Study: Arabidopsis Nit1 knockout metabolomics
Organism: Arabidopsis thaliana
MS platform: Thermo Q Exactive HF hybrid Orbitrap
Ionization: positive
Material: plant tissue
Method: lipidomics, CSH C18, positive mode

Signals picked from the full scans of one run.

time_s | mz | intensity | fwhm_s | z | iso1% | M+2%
530 | 129.102 | 5.5e5 | 37 | - | - | -
530 | 782.646 | 5.5e5 | 4 | 1 | 70 | -
530 | 811.696 | 4.8e5 | 5 | - | - | -
530 | 163.133 | 2.0e6 | 13 | - | - | -
530 | 860.734 | 1.7e6 | 4 | 1 | 62 | 25
531 | 214.102 | 1.4e6 | 16 | - | - | -
531 | 1124.378 | 1.1e6 | 3 | 1 | 99 | 92
531 | 865.689 | 3.1e6 | 4 | 1 | 43 | 8
531 | 263.820 | 2.9e6 | 4 | - | - | -
531 | 264.069 | 2.8e6 | 4 | 2 | 36 | -
531 | 263.570 | 2.6e6 | 4 | - | - | -
531 | 1082.312 | 2.5e6 | 4 | 1 | 81 | 61
531 | 1057.347 | 2.3e6 | 3 | - | - | -
531 | 1055.432 | 2.1e6 | 4 | 1 | 85 | 63
531 | 1105.310 | 2.0e6 | 4 | 1 | 101 | 81
531 | 264.319 | 1.8e6 | 4 | 2 | 23 | -
531 | 1081.311 | 1.7e6 | 5 | - | - | -
531 | 264.078 | 1.6e6 | 4 | 2 | 33 | -
531 | 263.829 | 1.6e6 | 4 | - | - | -
531 | 263.579 | 1.6e6 | 4 | - | - | -
531 | 1055.166 | 1.5e6 | 4 | - | - | -
531 | 1039.277 | 1.2e6 | 3 | 1 | 90 | 91
531 | 264.328 | 1.0e6 | 4 | 2 | 20 | -
531 | 1057.399 | 9.2e5 | 3 | - | - | -
531 | 1055.470 | 6.6e5 | 4 | 1 | 104 | -
531 | 884.710 | 5.2e5 | 2 | - | - | -
532 | 397.383 | 8.0e5 | 6 | - | - | -
532 | 871.679 | 7.4e5 | 4 | 1 | 55 | -
532 | 867.731 | 6.7e5 | 5 | 1 | 25 | -
533 | 1086.311 | 4.8e5 | 4 | - | - | -
533 | 866.727 | 1.2e6 | 4 | - | - | -
534 | 806.628 | 6.3e5 | 4 | - | - | -
534 | 599.504 | 9.4e5 | 4 | 1 | 43 | -
535 | 962.819 | 4.6e5 | 3 | 1 | 71 | -
536 | 920.770 | 8.6e5 | 4 | 1 | 58 | 23
536 | 913.669 | 7.7e5 | 4 | 1 | 65 | 28
536 | 919.752 | 6.4e5 | 3 | - | - | -
536 | 543.493 | 4.6e5 | 5 | - | - | -
536 | 882.735 | 5.6e5 | 4 | 1 | 61 | 15
537 | 716.672 | 5.4e5 | 7 | 1 | 70 | -
538 | 413.267 | 3.0e6 | 18 | - | - | -
538 | 704.635 | 2.9e6 | 6 | 1 | 51 | 15
538 | 324.217 | 1.7e6 | 20 | - | - | -
538 | 191.071 | 8.6e5 | 14 | 1 | 16 | -
538 | 764.636 | 7.7e5 | 6 | 1 | 60 | -
538 | 614.589 | 7.1e5 | 3 | 1 | 57 | -
538 | 611.556 | 6.9e5 | 6 | - | - | -
538 | 144.175 | 6.6e5 | 55 | - | - | -
538 | 317.115 | 5.4e5 | 14 | - | - | -
538 | 436.342 | 5.3e5 | 9 | 1 | 14 | -
538 | 279.141 | 4.7e5 | 13 | - | - | -
539 | 216.923 | 5.7e5 | 14 | - | - | -
540 | 414.270 | 7.2e5 | 19 | 1 | 10 | -
540 | 1018.851 | 4.6e5 | 7 | - | - | -
540 | 744.667 | 5.7e5 | 4 | 1 | 52 | -
543 | 1016.846 | 1.8e6 | 6 | 1 | 79 | -
543 | 1021.800 | 1.3e6 | 6 | 1 | 68 | 28
543 | 746.002 | 4.6e5 | 3 | 2 | 84 | -
543 | 214.080 | 1.9e6 | 24 | - | - | -
544 | 131.163 | 2.3e6 | 4 | - | - | -
545 | 686.646 | 1.1e6 | 4 | 1 | 54 | -
545 | 756.703 | 1.1e6 | 3 | 1 | 71 | 10
546 | 214.101 | 1.3e6 | 9 | - | - | -
546 | 1114.303 | 8.2e5 | 3 | - | - | -
546 | 758.680 | 1.1e6 | 2 | 1 | 53 | -
546 | 1115.304 | 9.5e5 | 3 | 1 | 92 | 64
546 | 688.661 | 7.6e5 | 3 | 1 | 48 | -
546 | 747.608 | 6.2e5 | 7 | 1 | 67 | -
546 | 1043.842 | 5.5e5 | 4 | 1 | 70 | -
548 | 327.305 | 1.6e6 | 5 | 1 | 25 | -
548 | 214.102 | 1.5e6 | 11 | - | - | -
548 | 449.415 | 1.2e6 | 4 | 1 | 34 | -
548 | 259.242 | 1.2e6 | 4 | - | - | -
548 | 381.352 | 9.9e5 | 4 | - | - | -
548 | 599.556 | 8.4e5 | 5 | - | - | -
548 | 177.164 | 7.7e5 | 4 | - | - | -
548 | 744.667 | 7.0e5 | 8 | 1 | 75 | -
548 | 231.211 | 6.8e5 | 4 | - | - | -
548 | 353.321 | 6.6e5 | 3 | - | - | -
548 | 531.493 | 6.4e5 | 4 | - | - | -
548 | 257.227 | 6.3e5 | 4 | - | - | -
548 | 367.336 | 5.1e5 | 2 | - | - | -
549 | 806.666 | 1.2e6 | 6 | 1 | 40 | -
549 | 191.180 | 1.1e6 | 5 | 1 | 12 | -
549 | 273.258 | 1.0e6 | 4 | - | - | -
549 | 203.180 | 9.1e5 | 5 | - | - | -
549 | 741.618 | 6.7e5 | 3 | - | - | -
549 | 135.117 | 6.7e5 | 4 | - | - | -
549 | 271.242 | 5.6e5 | 4 | - | - | -
549 | 339.305 | 5.5e5 | 4 | - | - | -
549 | 304.210 | 4.8e5 | 5 | - | - | -
549 | 751.704 | 4.8e6 | 5 | 1 | 17 | -
549 | 196.180 | 4.0e6 | 5 | 2 | 18 | -
549 | 196.186 | 2.6e6 | 5 | 2 | 16 | -
549 | 196.431 | 2.3e6 | 5 | - | - | -
549 | 196.437 | 1.6e6 | 4 | - | - | -
549 | 477.446 | 1.4e6 | 5 | 1 | 37 | -
549 | 149.133 | 1.3e6 | 4 | - | - | -
549 | 847.649 | 1.1e6 | 5 | 1 | 55 | 36
549 | 667.618 | 9.3e5 | 5 | 1 | 51 | -
549 | 163.148 | 8.7e5 | 4 | - | - | -
549 | 421.383 | 8.6e5 | 4 | - | - | -
549 | 613.572 | 7.1e5 | 5 | 1 | 48 | -
549 | 355.337 | 5.7e5 | 4 | - | - | -
549 | 475.431 | 4.9e5 | 4 | - | - | -
550 | 341.321 | 2.2e6 | 4 | 1 | 31 | -
550 | 409.383 | 2.1e6 | 4 | 1 | 28 | -
550 | 805.663 | 2.1e6 | 6 | - | - | -
550 | 545.509 | 1.9e6 | 5 | 1 | 49 | -
550 | 811.745 | 1.7e6 | 5 | 1 | 60 | -
550 | 189.164 | 1.7e6 | 4 | 1 | 7 | -
550 | 395.368 | 1.6e6 | 4 | 1 | 27 | -
550 | 217.195 | 1.6e6 | 4 | - | - | -
550 | 268.300 | 1.6e6 | 4 | 1 | 24 | -
550 | 205.195 | 1.1e6 | 4 | - | - | -
550 | 245.227 | 1.0e6 | 4 | - | - | -
550 | 439.394 | 8.4e5 | 3 | - | - | -
550 | 313.289 | 7.5e5 | 4 | - | - | -
550 | 285.258 | 7.5e5 | 4 | - | - | -
550 | 463.431 | 7.3e5 | 4 | - | - | -
550 | 543.493 | 6.5e5 | 5 | 1 | 32 | -
550 | 489.446 | 6.0e5 | 4 | - | - | -
550 | 742.620 | 5.8e5 | 3 | - | - | -
550 | 325.290 | 5.7e5 | 4 | - | - | -
550 | 517.477 | 5.1e5 | 4 | - | - | -
550 | 769.733 | 5.0e5 | 4 | - | - | -
550 | 219.211 | 5.0e5 | 4 | - | - | -
550 | 529.478 | 4.6e5 | 4 | - | - | -
551 | 995.333 | 2.8e6 | 3 | 1 | 86 | 59
551 | 994.332 | 2.6e6 | 3 | - | - | -
551 | 131.163 | 2.0e6 | 2 | - | - | -
551 | 864.632 | 5.7e5 | 3 | 1 | 88 | 31
553 | 324.217 | 1.1e6 | 7 | 1 | 17 | -
554 | 413.267 | 2.1e6 | 4 | 1 | 25 | -
554 | 654.619 | 1.0e6 | 4 | 1 | 59 | -
554 | 703.623 | 4.7e5 | 3 | - | - | -
555 | 125.699 | 5.1e6 | 3 | - | - | -
555 | 125.591 | 2.9e6 | 3 | 3 | 11 | -
555 | 125.810 | 2.8e6 | 3 | - | - | -
555 | 125.480 | 2.8e6 | 3 | 3 | 32 | -
555 | 125.369 | 2.6e6 | 3 | - | - | -
555 | 282.574 | 2.4e6 | 3 | 2 | 40 | -
555 | 282.324 | 2.4e6 | 3 | - | - | -
555 | 1156.331 | 2.3e6 | 3 | 1 | 87 | 76
555 | 782.718 | 2.2e6 | 4 | 1 | 71 | -
555 | 282.074 | 2.2e6 | 3 | - | - | -
555 | 282.824 | 1.7e6 | 3 | 2 | 30 | -
555 | 1155.327 | 1.6e6 | 3 | - | - | -
555 | 1179.328 | 1.4e6 | 3 | 1 | 108 | -
555 | 1129.435 | 1.3e6 | 3 | 1 | 91 | 51
555 | 282.584 | 1.3e6 | 3 | 2 | 35 | -
555 | 282.334 | 1.3e6 | 3 | - | - | -
555 | 282.084 | 1.2e6 | 3 | - | - | -
555 | 1114.293 | 1.1e6 | 4 | 1 | 111 | 89
555 | 209.081 | 1.1e6 | 7 | - | - | -
555 | 191.071 | 9.8e5 | 2 | - | - | -
555 | 1113.292 | 9.3e5 | 3 | - | - | -
555 | 282.834 | 9.2e5 | 3 | - | - | -
555 | 1129.507 | 6.1e5 | 3 | 1 | 91 | -
555 | 126.032 | 5.2e5 | 3 | - | - | -
556 | 1198.395 | 6.0e5 | 5 | 1 | 105 | -
557 | 191.659 | 3.2e6 | 3 | 2 | 17 | -
557 | 787.580 | 2.3e6 | 4 | 1 | 64 | 31
557 | 191.665 | 2.2e6 | 3 | - | - | -
557 | 531.420 | 5.1e5 | 3 | - | - | -
557 | 599.483 | 4.9e5 | 3 | - | - | -
557 | 463.358 | 4.8e5 | 4 | - | - | -
558 | 191.910 | 1.9e6 | 3 | - | - | -
558 | 191.915 | 1.2e6 | 3 | - | - | -
558 | 829.566 | 8.9e5 | 3 | 1 | 74 | 37
558 | 214.101 | 1.4e6 | 5 | - | - | -
558 | 304.211 | 7.2e5 | 3 | - | - | -
558 | 794.680 | 4.8e5 | 6 | - | - | -
558 | 667.547 | 6.5e5 | 3 | - | - | -
559 | 899.712 | 5.1e6 | 4 | 1 | 62 | 19
559 | 868.740 | 4.1e6 | 5 | 1 | 71 | 21
559 | 766.568 | 1.9e6 | 1 | 1 | 65 | -
559 | 151.076 | 1.3e6 | 3 | - | - | -
559 | 964.838 | 7.8e5 | 2 | 1 | 63 | -
559 | 543.493 | 7.7e5 | 4 | - | - | -
559 | 774.617 | 5.6e5 | 3 | - | - | -
559 | 994.859 | 5.6e5 | 4 | - | - | -
559 | 915.685 | 5.2e5 | 4 | - | - | -
559 | 409.384 | 5.0e5 | 8 | - | - | -
559 | 793.662 | 4.6e5 | 3 | - | - | -
559 | 873.696 | 1.3e6 | 5 | 1 | 57 | -
560 | 144.175 | 7.1e5 | 10 | - | - | -
561 | 706.651 | 1.9e6 | 7 | - | - | -
561 | 163.133 | 1.8e6 | 26 | 1 | 10 | -
561 | 880.719 | 1.7e6 | 5 | 1 | 74 | 15
561 | 885.674 | 5.4e5 | 3 | - | - | -
562 | 141.001 | 4.5e6 | 61 | - | - | -
564 | 160.023 | 7.3e5 | 80 | - | - | -
564 | 999.816 | 5.8e5 | 5 | 1 | 68 | 33
565 | 707.655 | 9.1e5 | 8 | - | - | -
568 | 543.493 | 6.3e5 | 6 | 1 | 41 | -
569 | 413.267 | 3.9e6 | 11 | 1 | 26 | 5
569 | 324.217 | 1.3e6 | 35 | - | - | -
569 | 1188.321 | 6.2e5 | 3 | 1 | 111 | -
569 | 160.076 | 1.2e6 | 4 | - | - | -
